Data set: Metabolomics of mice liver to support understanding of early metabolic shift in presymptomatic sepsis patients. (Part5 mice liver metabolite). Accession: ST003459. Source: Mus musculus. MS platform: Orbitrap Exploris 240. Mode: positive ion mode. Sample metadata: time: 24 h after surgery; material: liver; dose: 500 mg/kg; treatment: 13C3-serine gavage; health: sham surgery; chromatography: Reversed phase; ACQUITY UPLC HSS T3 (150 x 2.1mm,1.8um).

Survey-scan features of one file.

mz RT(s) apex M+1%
263.889 103 2.0e5 -
141.066 104 6.1e5 9
190.144 104 3.9e5 11
248.113 104 2.8e5 -
248.160 104 1.9e5 -
117.959 105 1.6e6 -
69.045 105 4.4e5 6
127.073 105 1.8e5 -
204.147 105 5.0e5 -
302.067 105 4.9e5 -
198.087 106 7.0e5 9
281.107 106 3.7e5 -
187.108 107 1.5e6 9
232.129 107 9.7e5 10
88.076 107 2.7e5 -
179.128 107 2.5e5 -
147.076 107 2.4e5 -
317.193 107 2.2e5 -
80.049 107 1.5e6 -
263.106 107 2.4e5 -
357.250 107 2.1e5 22
173.092 107 2.0e5 -
90.055 107 1.9e5 -
278.117 108 6.2e5 -
187.629 108 2.2e5 -
360.224 108 1.9e5 -
374.251 108 1.6e5 -
324.059 109 2.0e5 26
119.090 109 1.1e6 6
253.129 109 1.0e6 10
218.011 109 7.8e5 7
81.053 109 7.3e5 -
289.085 109 6.1e5 -
405.156 109 5.7e5 -
406.163 109 5.0e5 -
693.233 109 3.3e5 -
363.151 110 3.8e5 16
389.104 110 3.2e5 -
176.164 110 1.7e5 -
172.108 110 1.6e5 -
278.153 111 1.9e6 12
177.087 111 1.6e6 8
317.193 111 2.0e5 -
418.157 112 1.4e6 17
144.048 112 1.4e6 -
104.071 112 8.6e5 -
101.060 112 5.3e5 6
287.117 112 4.8e5 -
347.204 112 3.5e5 -
684.256 112 2.5e5 36
100.076 112 2.4e5 -
123.075 112 2.2e5 -
163.060 112 2.1e5 -
667.229 112 2.0e5 -
203.053 112 1.6e5 -
260.172 113 1.3e6 11
222.112 113 1.1e6 15
289.187 113 3.0e5 -
305.182 113 2.0e5 -
256.275 114 5.5e5 -
255.145 114 4.1e5 -
88.039 114 3.7e5 -
245.113 114 3.5e5 -
207.098 114 3.4e5 -
167.091 114 2.9e5 -
383.105 114 2.7e5 -
140.143 114 2.7e5 -
244.111 114 2.4e5 -
395.411 114 1.8e5 -
380.155 114 1.7e5 25
246.156 114 1.7e6 10
180.069 114 1.2e6 7
267.137 114 3.7e5 -
369.250 114 1.9e5 25
134.081 115 8.7e5 -
241.130 115 2.9e5 -
72.044 115 2.5e5 -
74.060 115 2.4e5 -
185.128 115 2.2e5 20
84.044 116 1.2e6 6
176.103 116 2.7e5 -
132.958 116 2.8e5 -
145.050 118 1.7e6 9
85.028 118 9.0e5 6
163.060 118 9.0e5 7
246.181 118 7.2e5 11
173.092 118 6.4e5 7
195.086 118 4.1e5 12
127.039 118 3.5e5 -
233.042 118 3.2e5 -
114.091 118 2.8e5 -
72.081 118 2.5e5 -
295.011 118 2.3e5 -
203.103 118 1.8e5 -
117.959 118 1.2e6 -
333.213 118 6.7e5 16
276.167 118 3.1e5 14
260.172 119 1.9e5 -
272.172 120 3.5e5 -
184.090 120 1.7e5 11
130.086 120 4.3e5 7
205.101 120 3.5e5 -
203.053 120 1.7e5 -
264.873 122 2.3e5 7
117.959 123 1.4e6 -
418.157 123 1.7e6 17
189.087 123 7.2e5 10
144.066 124 1.4e6 6
172.060 124 3.7e5 11
130.050 124 3.1e5 -
262.176 124 2.3e5 13
102.055 124 1.9e5 -
232.165 125 1.8e6 11
189.073 125 2.6e5 -
303.203 125 2.3e5 -
190.964 126 4.7e5 7
233.149 126 2.8e5 -
308.899 126 1.6e5 13
233.113 126 1.4e6 10
361.219 127 2.3e5 17
117.959 128 1.4e6 -
264.101 128 3.0e5 -
74.096 129 2.4e5 -
69.045 129 3.6e5 -
176.984 129 2.3e5 -
161.131 129 1.8e5 -
231.047 129 1.7e5 17
230.113 130 3.7e5 11
189.123 131 1.0e6 9
201.123 132 1.7e5 10
118.086 134 9.2e5 -
246.156 134 3.6e5 10
88.076 134 2.9e5 -
89.964 134 5.8e5 -
74.096 134 2.2e5 -
457.169 135 4.4e5 23
176.128 137 1.6e5 7
158.118 137 1.6e6 9
186.112 137 2.4e5 -
249.983 140 3.5e5 8
353.029 140 2.8e5 -
352.021 140 1.7e5 -
278.153 141 1.6e5 -
333.188 142 2.6e5 12
237.090 144 2.7e5 9
274.187 145 1.6e6 11
117.959 145 1.5e6 -
69.045 145 3.9e5 -
260.160 146 2.8e5 10
74.096 146 2.2e5 -
118.086 148 9.2e5 -
73.969 148 3.2e5 -
145.049 148 2.5e5 6
85.028 148 2.4e5 -
161.092 149 1.3e6 8
260.197 149 9.2e5 13
90.055 149 2.3e5 -
183.074 149 2.0e5 -
308.091 149 1.6e5 21
276.101 152 3.9e5 10
276.167 153 4.4e5 12
88.076 154 2.6e5 -
117.959 155 1.5e6 -
89.964 155 7.2e5 -
69.045 155 4.0e5 -
120.066 156 1.5e5 -
218.114 156 9.1e5 9
200.103 156 8.1e5 9
201.087 156 6.5e5 10
191.103 156 3.6e5 8
118.086 157 8.9e5 -
84.044 158 1.6e6 7
265.122 158 1.9e5 14
229.975 158 1.7e5 7
269.161 159 3.7e5 14
306.159 160 6.6e5 10
86.096 160 1.6e5 -
260.197 163 1.9e6 12
304.162 163 1.8e5 12
269.161 167 6.4e5 12
146.092 169 5.5e5 5
115.039 170 1.8e5 -
187.058 171 1.4e6 9
133.050 171 1.1e6 7
150.076 171 8.4e5 8
115.039 171 3.5e5 9
85.028 171 2.5e5 7
73.028 171 1.7e5 -
248.124 172 5.3e5 11
310.176 176 1.6e5 16
215.648 177 1.6e5 20
265.085 178 1.6e5 10
117.959 180 1.5e6 -
89.964 181 7.7e5 -
135.969 181 4.2e5 -
72.081 185 4.1e5 5
89.964 185 6.5e5 -
212.113 190 6.5e5 11
163.060 190 4.5e5 10
217.068 190 3.3e5 12
